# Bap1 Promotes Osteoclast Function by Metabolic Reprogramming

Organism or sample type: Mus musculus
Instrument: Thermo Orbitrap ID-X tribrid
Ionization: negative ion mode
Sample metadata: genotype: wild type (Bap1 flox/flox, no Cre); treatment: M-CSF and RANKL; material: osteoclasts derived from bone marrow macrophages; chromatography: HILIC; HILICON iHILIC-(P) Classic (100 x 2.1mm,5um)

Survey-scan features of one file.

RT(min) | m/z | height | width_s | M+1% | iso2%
4.08 | 251.946 | 4.2e3 | 31 | - | -
4.08 | 388.184 | 3.7e3 | 33 | - | -
4.08 | 311.912 | 3.7e3 | 26 | - | -
4.08 | 256.067 | 3.5e3 | 12 | - | -
4.08 | 418.194 | 3.4e3 | 26 | - | -
4.08 | 234.931 | 3.2e3 | 26 | - | -
4.08 | 160.061 | 3.1e3 | 73 | - | -
4.08 | 311.169 | 3.0e3 | 32 | - | -
4.08 | 140.035 | 2.7e3 | 23 | - | -
4.08 | 94.030 | 2.1e3 | 18 | - | -
4.11 | 609.769 | 4.4e4 | 7 | - | -
4.11 | 178.051 | 3.0e4 | 45 | - | -
4.11 | 196.065 | 2.4e4 | 54 | - | -
4.11 | 406.176 | 2.0e4 | 7 | 60 | -
4.11 | 339.167 | 1.5e4 | 19 | - | -
4.11 | 610.267 | 1.3e4 | 7 | - | -
4.11 | 824.374 | 1.1e4 | 9 | - | -
4.11 | 301.152 | 9.8e3 | 12 | - | -
4.11 | 375.144 | 9.3e3 | 17 | - | -
4.11 | 603.767 | 9.0e3 | 11 | - | -
4.11 | 360.033 | 6.9e3 | 12 | - | -
4.11 | 314.905 | 6.4e3 | 23 | - | -
4.11 | 391.235 | 6.1e3 | 11 | - | -
4.11 | 179.049 | 5.5e3 | 9 | - | -
4.11 | 236.079 | 4.5e3 | 12 | - | -
4.11 | 215.083 | 4.3e3 | 18 | - | -
4.11 | 128.999 | 3.9e3 | 42 | - | -
4.11 | 254.698 | 3.6e3 | 7 | - | -
4.11 | 347.157 | 3.6e3 | 12 | - | -
4.11 | 239.140 | 3.3e3 | 33 | - | -
4.11 | 283.079 | 3.1e3 | 9 | - | -
4.11 | 498.258 | 2.9e3 | 11 | - | -
4.11 | 200.951 | 2.3e3 | 28 | - | -
4.11 | 156.001 | 1.7e3 | 14 | - | -
4.14 | 323.107 | 1.2e4 | 9 | - | -
4.14 | 494.276 | 7.7e3 | 14 | 29 | 32
4.14 | 632.248 | 6.9e3 | 7 | - | -
4.14 | 524.273 | 6.3e3 | 7 | - | -
4.14 | 528.267 | 6.1e3 | 9 | - | -
4.14 | 458.298 | 4.7e3 | 9 | - | -
4.14 | 199.954 | 3.5e3 | 28 | - | -
4.14 | 252.076 | 2.9e3 | 12 | - | -
4.14 | 133.041 | 2.4e3 | 24 | - | -
4.17 | 411.686 | 1.8e4 | 9 | - | -
4.17 | 216.099 | 1.1e4 | 16 | - | -
4.17 | 479.190 | 7.3e3 | 16 | - | -
4.17 | 427.211 | 6.6e3 | 12 | - | -
4.17 | 132.946 | 5.3e3 | 40 | - | -
4.17 | 486.294 | 4.1e3 | 9 | - | -
4.17 | 519.246 | 3.5e3 | 9 | - | -
4.17 | 538.264 | 3.5e3 | 11 | - | -
4.17 | 377.141 | 2.8e3 | 16 | - | -
4.20 | 91.022 | 3.1e4 | 11 | - | -
4.20 | 162.982 | 2.9e4 | 28 | - | -
4.20 | 426.691 | 2.4e4 | 9 | 41 | -
4.20 | 497.237 | 1.7e4 | 12 | 22 | -
4.20 | 595.141 | 9.0e3 | 7 | - | -
4.20 | 545.739 | 8.7e3 | 7 | 50 | -
4.20 | 299.136 | 6.8e3 | 14 | - | -
4.20 | 654.385 | 3.5e3 | 9 | - | -
4.20 | 381.118 | 3.3e3 | 7 | - | -
4.20 | 460.176 | 3.3e3 | 9 | - | -
4.20 | 635.287 | 2.6e3 | 9 | - | -
4.20 | 253.942 | 2.5e3 | 23 | - | -
4.20 | 186.114 | 2.1e3 | 11 | - | -
4.23 | 184.020 | 2.9e4 | 5 | - | -
4.23 | 524.247 | 1.9e4 | 12 | 32 | -
4.23 | 854.382 | 9.1e3 | 7 | - | -
4.23 | 345.141 | 7.8e3 | 11 | - | -
4.23 | 427.220 | 6.8e3 | 18 | - | -
4.23 | 855.397 | 5.9e3 | 7 | - | -
4.23 | 445.231 | 5.8e3 | 12 | - | -
4.23 | 153.030 | 3.8e3 | 19 | - | -
4.23 | 639.306 | 3.7e3 | 16 | - | -
4.23 | 133.051 | 3.1e3 | 19 | - | -
4.23 | 642.379 | 2.8e3 | 7 | - | -
4.23 | 310.152 | 2.4e3 | 9 | - | -
4.23 | 82.030 | 2.3e3 | 21 | - | -
4.23 | 172.098 | 2.2e3 | 11 | - | -
4.23 | 389.149 | 2.2e3 | 7 | - | -
4.26 | 493.752 | 1.3e4 | 9 | 57 | -
4.26 | 235.076 | 5.1e3 | 14 | - | -
4.26 | 118.030 | 2.5e3 | 28 | - | -
4.29 | 142.973 | 3.5e4 | 18 | - | -
4.29 | 242.078 | 2.8e4 | 12 | - | -
4.29 | 93.009 | 2.2e4 | 18 | - | -
4.29 | 243.062 | 2.0e4 | 12 | - | -
4.29 | 174.964 | 9.1e3 | 52 | - | -
4.29 | 783.876 | 8.8e3 | 7 | - | -
4.29 | 415.220 | 7.8e3 | 9 | - | -
4.29 | 511.741 | 6.8e3 | 7 | - | -
4.29 | 385.257 | 6.7e3 | 18 | - | -
4.29 | 421.233 | 6.7e3 | 21 | - | -
4.29 | 344.182 | 5.8e3 | 7 | - | -
4.29 | 475.223 | 5.6e3 | 7 | - | -
4.29 | 404.178 | 4.1e3 | 26 | - | -
4.29 | 429.210 | 3.7e3 | 21 | - | -
4.29 | 556.796 | 3.0e3 | 7 | - | -
4.29 | 536.756 | 2.8e3 | 14 | - | -
4.29 | 518.228 | 2.7e3 | 7 | - | -
4.29 | 409.986 | 2.6e3 | 19 | - | -
4.29 | 453.236 | 2.0e3 | 7 | - | -
4.32 | 523.241 | 4.5e4 | 9 | - | -
4.32 | 130.957 | 3.5e4 | 49 | - | -
4.32 | 585.246 | 2.6e4 | 7 | 27 | -
4.32 | 105.019 | 2.3e4 | 9 | - | -
4.32 | 186.017 | 2.2e4 | 14 | - | -
4.32 | 195.976 | 2.0e4 | 18 | - | -
4.32 | 102.020 | 1.7e4 | 18 | - | -
4.32 | 225.099 | 1.6e4 | 9 | - | -
4.32 | 369.178 | 1.4e4 | 12 | - | -
4.32 | 359.157 | 1.3e4 | 11 | - | -
4.32 | 261.117 | 1.2e4 | 7 | - | -
4.32 | 267.099 | 1.1e4 | 11 | - | -
4.32 | 399.236 | 1.1e4 | 11 | - | -
4.32 | 435.213 | 9.9e3 | 11 | - | -
4.32 | 582.252 | 9.7e3 | 7 | - | -
4.32 | 471.190 | 4.7e3 | 7 | - | -
4.32 | 414.200 | 4.5e3 | 7 | - | -
4.32 | 613.305 | 3.9e3 | 7 | 55 | -
4.32 | 437.210 | 3.6e3 | 7 | - | -
4.32 | 110.899 | 3.2e3 | 45 | - | -
4.32 | 261.076 | 2.4e3 | 14 | - | -
4.32 | 442.303 | 1.8e3 | 9 | - | -
4.35 | 162.982 | 3.8e4 | 11 | - | -
4.35 | 89.970 | 1.5e4 | 25 | - | -
4.35 | 342.096 | 1.4e4 | 7 | - | -
4.35 | 720.869 | 1.2e4 | 7 | - | -
4.35 | 258.110 | 7.9e3 | 11 | - | -
4.35 | 685.200 | 5.9e3 | 7 | - | -
4.35 | 472.242 | 5.8e3 | 7 | - | -
4.35 | 530.258 | 5.4e3 | 9 | - | -
4.35 | 150.039 | 3.8e3 | 9 | - | -
4.35 | 255.035 | 3.0e3 | 11 | - | -
4.35 | 423.231 | 2.7e3 | 25 | - | -
4.35 | 279.039 | 2.6e3 | 11 | - | -
4.35 | 471.222 | 2.4e3 | 12 | - | -
4.35 | 531.243 | 2.4e3 | 7 | - | -
4.35 | 324.120 | 2.3e3 | 21 | - | -
4.35 | 479.215 | 1.8e3 | 16 | - | -
4.38 | 89.025 | 3.2e4 | 14 | - | -
4.38 | 105.019 | 2.5e4 | 16 | - | -
4.38 | 117.019 | 1.6e4 | 31 | - | -
4.38 | 124.007 | 1.5e4 | 7 | - | -
4.38 | 400.184 | 1.2e4 | 12 | - | -
4.38 | 256.094 | 1.1e4 | 7 | - | -
4.38 | 430.194 | 7.8e3 | 9 | - | -
4.38 | 320.065 | 5.7e3 | 7 | - | -
4.38 | 405.155 | 4.4e3 | 12 | - | -
4.38 | 152.996 | 4.4e3 | 19 | - | -
4.38 | 377.168 | 3.9e3 | 7 | - | -
4.38 | 483.221 | 3.6e3 | 9 | - | -
4.38 | 568.274 | 3.0e3 | 12 | - | -
4.38 | 445.205 | 2.4e3 | 18 | - | -
4.38 | 134.049 | 1.6e3 | 11 | - | -
4.41 | 342.567 | 3.4e4 | 7 | 23 | -
4.41 | 278.091 | 2.8e4 | 11 | - | -
4.41 | 534.294 | 2.6e4 | 9 | 26 | -
4.41 | 320.092 | 2.5e4 | 9 | - | -
4.41 | 407.207 | 1.4e4 | 12 | - | -
4.41 | 428.288 | 1.3e4 | 16 | - | -
4.41 | 371.230 | 1.3e4 | 12 | 23 | -
4.41 | 350.109 | 1.0e4 | 11 | - | -
4.41 | 572.114 | 9.7e3 | 9 | - | -
4.41 | 280.088 | 9.5e3 | 11 | - | -
4.41 | 173.497 | 8.5e3 | 23 | - | -
4.41 | 422.193 | 8.0e3 | 11 | - | -
4.41 | 151.061 | 5.2e3 | 16 | - | -
4.41 | 409.204 | 4.2e3 | 11 | - | -
4.41 | 395.157 | 3.9e3 | 11 | - | -
4.41 | 564.278 | 3.8e3 | 11 | - | -
4.41 | 134.897 | 1.9e3 | 12 | - | -
4.44 | 187.038 | 3.5e4 | 12 | - | -
4.44 | 500.310 | 3.1e4 | 7 | 22 | -
4.44 | 393.227 | 2.4e4 | 19 | 22 | 34
4.44 | 357.250 | 2.1e4 | 18 | 22 | -
4.44 | 464.265 | 2.1e4 | 14 | 29 | 35
4.44 | 294.109 | 1.9e4 | 11 | - | -
4.44 | 356.182 | 1.5e4 | 14 | 17 | -
4.44 | 182.057 | 1.4e4 | 11 | - | -
4.44 | 501.231 | 9.8e3 | 12 | - | -
4.44 | 189.035 | 9.6e3 | 12 | - | -
4.44 | 331.126 | 8.3e3 | 7 | - | -
4.44 | 319.241 | 7.6e3 | 33 | - | -
4.44 | 578.293 | 7.1e3 | 7 | - | -
4.44 | 629.296 | 5.2e3 | 12 | - | -
4.44 | 539.355 | 4.3e3 | 11 | - | -
4.44 | 528.247 | 3.9e3 | 12 | - | -
4.44 | 441.191 | 3.7e3 | 11 | - | -
4.44 | 532.303 | 3.5e3 | 11 | - | -
4.44 | 456.294 | 3.4e3 | 9 | - | -
4.46 | 725.419 | 2.0e4 | 9 | - | -
4.46 | 233.078 | 1.7e4 | 7 | - | -
4.46 | 358.173 | 1.6e4 | 7 | - | -
4.46 | 648.837 | 1.1e4 | 9 | 70 | -
4.46 | 575.332 | 9.6e3 | 11 | - | -
4.46 | 394.150 | 8.0e3 | 7 | - | -
4.46 | 761.392 | 6.7e3 | 9 | - | -
4.46 | 330.086 | 6.1e3 | 9 | - | -
4.46 | 518.740 | 5.7e3 | 9 | - | -
4.46 | 343.162 | 5.6e3 | 9 | - | -
4.46 | 98.968 | 5.0e3 | 28 | - | -
4.46 | 492.271 | 4.9e3 | 12 | - | -
4.46 | 108.902 | 4.7e3 | 45 | - | -
4.46 | 478.281 | 4.5e3 | 19 | - | -
4.46 | 631.293 | 3.8e3 | 14 | - | -
4.46 | 577.329 | 3.7e3 | 9 | - | -
4.46 | 508.255 | 3.4e3 | 9 | - | -
4.46 | 330.481 | 3.3e3 | 21 | - | -
4.46 | 405.214 | 2.5e3 | 7 | - | -
4.46 | 447.210 | 2.0e3 | 14 | - | -
4.49 | 70.946 | 4.4e4 | 28 | - | -
4.49 | 239.059 | 4.1e4 | 12 | 10 | 28
4.49 | 175.072 | 2.6e4 | 9 | - | -
4.49 | 356.157 | 1.3e4 | 9 | - | -
4.49 | 375.134 | 1.2e4 | 9 | - | -
4.49 | 211.049 | 1.1e4 | 9 | - | -
4.49 | 317.147 | 1.1e4 | 25 | - | -
4.49 | 274.105 | 1.0e4 | 7 | - | -
4.49 | 132.030 | 9.6e3 | 11 | - | -
4.49 | 415.104 | 9.5e3 | 7 | - | -
4.49 | 347.157 | 6.7e3 | 9 | - | -
4.49 | 208.029 | 6.3e3 | 11 | - | -
4.49 | 288.120 | 6.1e3 | 9 | - | -
4.49 | 487.205 | 5.4e3 | 7 | - | -
4.49 | 116.050 | 4.6e3 | 14 | - | -
4.49 | 484.242 | 4.5e3 | 21 | - | -
4.52 | 178.051 | 4.3e4 | 23 | - | -
4.52 | 72.943 | 3.8e4 | 7 | - | -
4.52 | 187.098 | 3.2e4 | 11 | 9 | -
4.52 | 87.973 | 3.0e4 | 30 | - | -
4.52 | 102.020 | 2.7e4 | 37 | - | -
4.52 | 329.146 | 1.2e4 | 14 | 42 | -
4.52 | 295.106 | 6.6e3 | 7 | - | -
4.52 | 306.131 | 5.8e3 | 7 | - | -
4.52 | 431.215 | 4.5e3 | 7 | - | -
4.52 | 559.273 | 4.4e3 | 11 | - | -
4.52 | 199.970 | 4.1e3 | 25 | - | -
4.52 | 209.033 | 4.0e3 | 7 | - | -
4.52 | 303.980 | 4.0e3 | 26 | - | -
4.52 | 357.225 | 3.9e3 | 9 | - | -
4.52 | 354.130 | 3.7e3 | 12 | - | -
4.52 | 130.996 | 3.4e3 | 37 | - | -
4.52 | 250.977 | 3.2e3 | 28 | - | -
4.55 | 272.125 | 2.1e4 | 9 | - | -
4.55 | 330.167 | 2.0e4 | 16 | 20 | -
4.55 | 144.970 | 1.7e4 | 28 | - | -
4.55 | 123.949 | 1.3e4 | 25 | - | -
4.55 | 401.204 | 8.6e3 | 11 | - | -
4.55 | 322.108 | 7.8e3 | 9 | - | -
4.55 | 322.152 | 5.7e3 | 9 | - | -
4.55 | 345.141 | 4.2e3 | 7 | - | -
4.55 | 443.215 | 4.1e3 | 7 | - | -
4.55 | 356.983 | 4.0e3 | 11 | - | -
4.55 | 246.983 | 3.7e3 | 26 | - | -
4.55 | 458.298 | 2.8e3 | 33 | - | -
4.58 | 581.293 | 3.2e4 | 9 | 27 | -
4.58 | 72.943 | 3.0e4 | 12 | - | -
4.58 | 287.136 | 2.9e4 | 9 | - | -
4.58 | 293.114 | 2.8e4 | 7 | - | -
4.58 | 195.976 | 2.3e4 | 14 | - | -
4.58 | 313.152 | 2.1e4 | 9 | - | -
4.58 | 193.979 | 2.0e4 | 25 | - | -
4.58 | 399.188 | 1.5e4 | 9 | - | -
4.58 | 125.946 | 1.5e4 | 26 | - | -
4.58 | 413.204 | 1.4e4 | 23 | - | -
4.58 | 276.120 | 1.1e4 | 16 | - | -
4.58 | 291.210 | 1.1e4 | 39 | - | -
4.58 | 106.923 | 8.8e3 | 25 | - | -
4.58 | 323.113 | 7.4e3 | 5 | - | -
4.58 | 374.139 | 7.4e3 | 9 | - | -
4.58 | 108.920 | 7.2e3 | 26 | - | -
4.58 | 292.097 | 6.9e3 | 9 | - | -
4.58 | 494.275 | 6.8e3 | 11 | - | -
4.58 | 74.940 | 5.9e3 | 30 | - | -
4.58 | 370.173 | 5.4e3 | 14 | - | -
4.58 | 248.980 | 5.3e3 | 23 | - | -
4.58 | 360.177 | 4.7e3 | 16 | - | -
4.58 | 544.752 | 4.3e3 | 9 | - | -
4.58 | 301.983 | 4.3e3 | 18 | - | -
4.58 | 293.207 | 3.8e3 | 44 | - | -
4.58 | 146.082 | 3.8e3 | 9 | - | -
4.58 | 355.984 | 2.7e3 | 9 | - | -
4.61 | 386.114 | 3.6e4 | 9 | - | -
4.61 | 75.009 | 2.7e4 | 59 | - | -
4.61 | 116.035 | 2.7e4 | 10 | - | -
4.61 | 371.103 | 2.4e4 | 12 | - | -
4.61 | 615.262 | 1.8e4 | 7 | - | -
4.61 | 181.038 | 1.7e4 | 7 | - | -
4.61 | 129.019 | 1.5e4 | 40 | - | -
4.61 | 601.355 | 1.4e4 | 7 | - | -
4.61 | 197.973 | 1.2e4 | 26 | - | -
4.61 | 290.099 | 1.1e4 | 7 | - | -
4.61 | 279.099 | 1.0e4 | 7 | - | -
4.61 | 342.096 | 9.3e3 | 9 | - | -
4.61 | 382.082 | 8.7e3 | 9 | - | -
4.61 | 152.002 | 8.3e3 | 10 | - | -
4.61 | 328.484 | 4.6e3 | 19 | - | -
4.61 | 290.776 | 4.0e3 | 44 | - | -
4.61 | 96.972 | 3.9e3 | 16 | - | -
4.61 | 554.258 | 3.7e3 | 19 | - | -
4.61 | 152.012 | 3.2e3 | 21 | - | -
4.61 | 216.025 | 2.8e3 | 28 | - | -
4.61 | 491.208 | 2.5e3 | 12 | - | -
4.64 | 246.110 | 4.2e4 | 7 | - | -
4.64 | 89.024 | 3.9e4 | 9 | - | -
4.64 | 225.099 | 2.2e4 | 7 | - | -
4.64 | 164.012 | 1.8e4 | 30 | - | -
4.64 | 288.778 | 1.7e4 | 40 | 49 | -
4.64 | 212.023 | 1.6e4 | 7 | - | -
4.64 | 209.024 | 1.5e4 | 7 | - | -
4.64 | 227.104 | 1.3e4 | 7 | - | -
4.64 | 351.130 | 7.6e3 | 7 | - | -
4.64 | 157.098 | 7.6e3 | 12 | - | -
4.64 | 472.278 | 7.3e3 | 5 | - | -
4.64 | 163.025 | 7.1e3 | 7 | - | -
4.64 | 500.236 | 7.0e3 | 9 | - | -
4.64 | 436.233 | 6.6e3 | 9 | - | -
4.64 | 166.009 | 6.6e3 | 16 | - | -
4.64 | 386.168 | 6.5e3 | 7 | - | -
4.64 | 433.195 | 5.0e3 | 14 | - | -
4.64 | 583.344 | 4.5e3 | 11 | - | -
4.64 | 530.245 | 3.7e3 | 23 | - | -
4.64 | 207.051 | 3.3e3 | 11 | - | -
4.67 | 175.072 | 3.9e4 | 7 | - | -
4.67 | 152.048 | 3.6e4 | 9 | - | -
4.67 | 417.199 | 2.1e4 | 7 | 14 | -
4.67 | 342.142 | 1.3e4 | 9 | - | -
4.67 | 290.088 | 1.3e4 | 9 | - | -
4.67 | 118.051 | 1.3e4 | 14 | - | -
4.67 | 458.226 | 1.1e4 | 7 | - | -
4.67 | 374.168 | 1.0e4 | 9 | - | -
4.67 | 118.992 | 8.1e3 | 33 | - | -
4.67 | 143.046 | 7.9e3 | 9 | - | -
4.67 | 68.996 | 7.0e3 | 81 | - | -
4.67 | 339.107 | 5.7e3 | 7 | - | -
4.67 | 315.131 | 4.6e3 | 19 | - | -
4.67 | 144.992 | 3.3e3 | 12 | - | -
4.67 | 192.067 | 2.6e3 | 16 | - | -
4.70 | 373.172 | 4.5e4 | 7 | - | -
4.70 | 262.105 | 4.2e4 | 7 | - | -
4.70 | 132.868 | 3.7e4 | 17 | - | -
4.70 | 303.131 | 3.5e4 | 7 | - | -
4.70 | 239.004 | 3.3e4 | 5 | - | -
4.70 | 387.188 | 3.0e4 | 9 | 17 | -
4.70 | 346.162 | 2.8e4 | 7 | - | -
4.70 | 88.004 | 2.8e4 | 31 | - | -
4.70 | 117.019 | 2.8e4 | 38 | - | -
4.70 | 211.001 | 2.6e4 | 5 | - | -
4.70 | 427.184 | 2.1e4 | 7 | - | -
4.70 | 333.141 | 2.0e4 | 9 | - | -
4.70 | 166.044 | 1.8e4 | 7 | - | -
4.70 | 173.496 | 1.8e4 | 28 | - | -
4.70 | 712.377 | 1.6e4 | 9 | - | -
4.70 | 273.121 | 1.6e4 | 17 | - | -
4.70 | 292.115 | 1.6e4 | 5 | - | -
4.70 | 302.136 | 1.6e4 | 14 | - | -
4.70 | 283.030 | 1.5e4 | 7 | - | -
4.70 | 403.183 | 1.4e4 | 9 | - | -
4.70 | 110.976 | 1.4e4 | 5 | - | -
4.70 | 269.014 | 1.3e4 | 9 | - | -
4.70 | 111.020 | 1.3e4 | 22 | - | -
4.70 | 359.157 | 1.2e4 | 7 | - | -
4.70 | 282.121 | 1.1e4 | 7 | - | -
4.70 | 149.045 | 1.0e4 | 7 | - | -
4.70 | 486.293 | 1.0e4 | 10 | - | -
4.70 | 141.030 | 9.8e3 | 9 | - | -
4.70 | 136.863 | 9.7e3 | 54 | - | -
4.70 | 255.076 | 9.2e3 | 7 | - | -
4.70 | 330.142 | 9.0e3 | 5 | - | -
4.70 | 144.030 | 8.0e3 | 10 | - | -
4.70 | 112.999 | 7.3e3 | 59 | - | -
4.70 | 215.093 | 7.0e3 | 10 | - | -
4.70 | 420.174 | 6.7e3 | 7 | - | -
4.70 | 363.152 | 5.9e3 | 7 | - | -
4.70 | 174.986 | 5.7e3 | 42 | - | -
4.70 | 272.089 | 5.0e3 | 16 | - | -
4.70 | 134.061 | 4.9e3 | 56 | - | -
4.70 | 217.108 | 4.6e3 | 28 | - | -
4.70 | 457.205 | 4.5e3 | 17 | - | -
4.70 | 389.168 | 4.2e3 | 16 | - | -
4.70 | 344.157 | 3.4e3 | 12 | - | -
4.70 | 156.030 | 3.4e3 | 63 | - | -
4.70 | 259.119 | 3.0e3 | 43 | - | -
4.70 | 172.098 | 2.7e3 | 28 | - | -
4.73 | 316.151 | 3.9e4 | 9 | - | -
4.73 | 173.082 | 3.5e4 | 9 | - | -
4.73 | 740.895 | 2.5e4 | 7 | 70 | -
4.73 | 306.077 | 1.9e4 | 9 | - | -
4.73 | 101.024 | 1.9e4 | 7 | - | -
4.73 | 444.210 | 1.7e4 | 9 | - | -
4.73 | 741.388 | 1.7e4 | 9 | - | -
4.73 | 202.083 | 1.6e4 | 12 | - | -
4.73 | 299.136 | 1.1e4 | 7 | - | -
4.73 | 429.200 | 9.0e3 | 7 | - | -
4.73 | 147.030 | 8.5e3 | 9 | - | -
4.73 | 215.056 | 8.0e3 | 9 | - | -
4.73 | 152.534 | 7.4e3 | 7 | - | -
4.73 | 124.040 | 6.5e3 | 33 | - | -
4.73 | 360.152 | 5.8e3 | 12 | - | -
